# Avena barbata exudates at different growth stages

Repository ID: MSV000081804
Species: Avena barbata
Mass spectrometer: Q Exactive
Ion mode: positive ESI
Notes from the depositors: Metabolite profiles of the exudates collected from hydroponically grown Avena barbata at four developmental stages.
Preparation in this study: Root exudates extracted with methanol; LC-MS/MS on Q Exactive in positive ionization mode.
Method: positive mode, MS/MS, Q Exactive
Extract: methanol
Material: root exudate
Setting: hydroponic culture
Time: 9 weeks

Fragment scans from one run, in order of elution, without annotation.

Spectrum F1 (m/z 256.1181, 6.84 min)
60.046	999
90.056	131
137.060	37
177.055	45
238.108	29
256.119	478

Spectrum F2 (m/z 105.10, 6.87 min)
58.066	111
60.082	999
61.085	65

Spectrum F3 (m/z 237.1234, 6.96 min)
120.082	257
154.978	129
166.087	999
167.091	52
172.989	153
191.119	75
237.124	143

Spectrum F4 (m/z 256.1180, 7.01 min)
60.046	999
90.056	120
137.060	40
177.055	50
191.071	20
238.108	29
256.119	536

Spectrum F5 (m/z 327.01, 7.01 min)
98.985	999
174.993	531
251.001	218
327.009	35

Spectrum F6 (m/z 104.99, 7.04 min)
58.066	113
60.082	999
61.085	56

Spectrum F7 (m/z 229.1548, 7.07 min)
55.055	18
70.066	210
83.087	53
86.097	111
101.061	26
111.045	27
116.071	212
117.075	7
129.055	35
142.087	24
147.066	24
183.150	6
212.854	6
229.156	999

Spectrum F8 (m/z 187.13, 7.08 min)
83.086	94
88.022	697
104.993	999
142.069	50
170.082	129
187.127	917

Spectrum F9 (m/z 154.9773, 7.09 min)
69.962	53
95.061	277
110.988	22
131.962	606
149.973	999
154.978	88

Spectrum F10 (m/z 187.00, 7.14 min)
83.087	77
88.022	692
104.993	999
105.049	33
142.069	41
170.082	33

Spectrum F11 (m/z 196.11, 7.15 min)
69.071	21
89.061	46
113.951	23
131.962	342
138.055	621
139.059	27
149.972	465
154.978	999
155.982	34
167.983	24
172.989	822
173.992	31

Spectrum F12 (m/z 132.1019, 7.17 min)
60.045	136
72.045	33
72.082	59
73.029	24
86.097	999
87.045	35
87.101	40
96.045	20
114.092	110
132.102	89

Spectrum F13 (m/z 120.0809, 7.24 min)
91.055	15
93.071	55
102.092	18
103.055	183
120.081	999

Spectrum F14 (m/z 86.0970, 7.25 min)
53.003	341
69.035	20
69.071	77
86.097	999

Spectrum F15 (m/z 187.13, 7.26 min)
83.087	121
88.022	748
104.993	719
105.049	36
142.069	42
170.081	41
187.127	999

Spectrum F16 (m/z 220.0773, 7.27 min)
94.066	6
149.024	34
155.045	6
203.144	8
205.159	71
220.078	999

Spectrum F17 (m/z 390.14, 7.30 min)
57.071	42
71.087	97
105.034	343
141.019	48
149.024	404
167.035	140
179.071	536
180.074	27
197.082	999
198.085	60
355.103	54

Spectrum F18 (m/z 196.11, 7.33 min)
89.061	38
105.034	513
113.952	22
123.045	21
131.962	238
138.055	999
139.059	51
149.973	317
154.978	674
155.982	24
172.989	526
173.993	26
179.071	66

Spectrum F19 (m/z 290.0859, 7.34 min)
173.129	177
174.039	999
175.044	26
201.124	110
290.087	275

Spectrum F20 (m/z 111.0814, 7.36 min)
55.055	7
57.053	95
69.071	14
70.041	117
70.066	15
95.061	347
101.070	54
111.082	999

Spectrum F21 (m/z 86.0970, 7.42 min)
53.003	331
69.071	73
86.097	999

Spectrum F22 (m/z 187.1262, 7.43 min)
83.086	127
88.022	825
104.993	414
105.049	47
142.069	20
187.127	999

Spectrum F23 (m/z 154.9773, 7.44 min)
69.962	61
95.061	221
113.952	26
125.072	20
131.962	613
149.973	999
154.978	92

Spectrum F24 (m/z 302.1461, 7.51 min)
59.062	999
60.057	101
112.051	294
212.054	21
220.078	79
244.094	93

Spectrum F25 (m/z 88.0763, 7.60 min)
70.066	232
72.045	78
72.082	142
88.077	999

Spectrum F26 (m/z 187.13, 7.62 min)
83.087	111
88.022	687
104.993	58
142.069	35
165.008	20
169.098	56
187.127	999

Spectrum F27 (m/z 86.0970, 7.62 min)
53.003	143
56.051	69
57.058	210
58.066	75
67.055	30
69.071	942
70.074	35
86.097	999

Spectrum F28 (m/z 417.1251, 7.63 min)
134.033	136
174.039	999
175.043	23
266.076	620
267.078	30

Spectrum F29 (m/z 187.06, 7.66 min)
83.087	50
88.022	358
104.993	48
105.049	18
142.069	22
165.008	8
187.058	999

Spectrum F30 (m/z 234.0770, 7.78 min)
88.022	36
112.074	181
144.994	706
173.081	34
179.107	16
210.900	14
217.108	189
234.078	999

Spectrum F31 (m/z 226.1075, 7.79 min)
56.051	25
60.045	999
90.056	127
107.050	44
147.045	34
190.087	36
208.097	35
226.108	396

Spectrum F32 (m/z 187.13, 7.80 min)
83.086	103
88.022	791
104.993	513
105.049	32
142.069	42
144.139	18
187.127	999

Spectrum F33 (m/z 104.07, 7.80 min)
58.066	999
60.082	275
104.071	241

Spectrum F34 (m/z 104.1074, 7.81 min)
58.066	649
59.070	16
60.082	129
104.108	999

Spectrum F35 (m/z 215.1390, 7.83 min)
70.066	919
72.082	765
74.097	169
116.071	727
127.113	28
139.017	21
169.135	27
174.041	62
215.141	999

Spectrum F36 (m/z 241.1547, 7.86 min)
58.066	5
60.045	17
128.032	62
142.048	69
175.986	5
177.007	14
177.981	20
197.091	7
223.106	16
241.155	999

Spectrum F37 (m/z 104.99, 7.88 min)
58.066	999
59.070	58
60.082	60

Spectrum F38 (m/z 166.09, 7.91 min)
101.009	22
119.020	181
120.021	44
120.082	999
121.017	30
121.085	54
121.976	29
124.025	37
131.050	47
137.030	51
142.036	479
143.037	195
144.033	127
160.046	78
161.047	42
166.087	71

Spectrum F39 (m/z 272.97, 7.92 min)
52.036	52
59.062	80
61.011	52
71.087	56
272.971	999

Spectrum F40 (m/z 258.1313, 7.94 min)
58.066	110
123.118	44
155.068	224
171.063	587
176.067	14
258.132	999
